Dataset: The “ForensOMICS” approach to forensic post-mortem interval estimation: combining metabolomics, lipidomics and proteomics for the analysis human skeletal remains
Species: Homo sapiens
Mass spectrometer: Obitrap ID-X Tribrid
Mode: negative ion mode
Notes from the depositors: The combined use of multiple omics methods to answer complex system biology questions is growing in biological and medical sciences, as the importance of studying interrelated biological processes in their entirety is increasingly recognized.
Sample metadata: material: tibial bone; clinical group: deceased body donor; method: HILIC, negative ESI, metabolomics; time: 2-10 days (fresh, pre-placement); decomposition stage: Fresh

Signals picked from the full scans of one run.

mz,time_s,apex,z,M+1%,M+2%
359.260,770,4.9e4,-,-,-
929.777,772,3.8e4,1,73,25
903.761,772,3.8e4,1,50,15
642.376,780,4.3e4,-,-,-
831.652,782,3.9e4,-,-,-
980.674,782,9.8e4,-,-,-
946.648,782,8.5e4,1,46,-
945.645,785,9.2e4,-,-,-
894.649,785,7.7e4,1,67,35
684.337,785,5.0e4,-,-,-
1069.729,785,3.7e4,-,-,-
1051.796,789,5.1e4,1,65,-
1094.843,789,3.9e4,1,54,-
795.591,791,1.4e5,-,-,-
1092.845,791,5.8e4,-,-,-
797.590,791,7.0e4,-,-,-
937.699,791,4.9e4,-,-,-
1050.798,791,4.6e4,-,-,-
911.677,792,1.7e5,-,-,-
484.328,792,4.3e4,-,-,-
509.350,792,3.7e4,-,-,-
977.757,793,1.6e5,1,71,57
936.696,794,6.9e4,-,-,-
1093.844,794,5.2e4,-,-,-
910.679,794,1.9e5,-,-,-
987.692,794,8.2e4,1,86,50
1091.843,794,7.2e4,-,-,-
1049.796,794,6.7e4,-,-,-
979.671,795,1.1e5,-,-,-
754.547,795,6.0e4,-,-,-
773.485,795,5.6e4,-,-,-
770.793,803,5.0e4,-,-,-
922.708,807,1.8e5,1,34,-
911.677,813,1.8e5,-,-,-
936.696,813,7.1e4,1,77,-
989.694,817,4.2e4,-,-,-
913.678,818,4.9e4,1,46,-
912.677,820,9.5e4,-,-,-
987.692,821,8.6e4,1,78,-
988.788,828,1.8e5,-,-,-
726.384,828,6.1e4,-,-,-
945.644,828,4.7e4,-,-,-
1055.773,828,4.5e4,-,-,-
1111.854,828,4.1e4,-,-,-
1077.833,829,6.3e4,1,78,-
977.757,832,1.9e5,1,79,66
990.790,834,4.1e4,-,-,-
1119.880,841,8.8e4,-,-,-
980.759,841,8.2e4,-,-,-
989.789,846,9.6e4,-,-,-
1109.853,858,4.8e4,-,-,-
1121.884,860,4.5e4,1,45,-
1110.856,863,4.4e4,-,-,-
1120.883,871,8.8e4,-,-,-
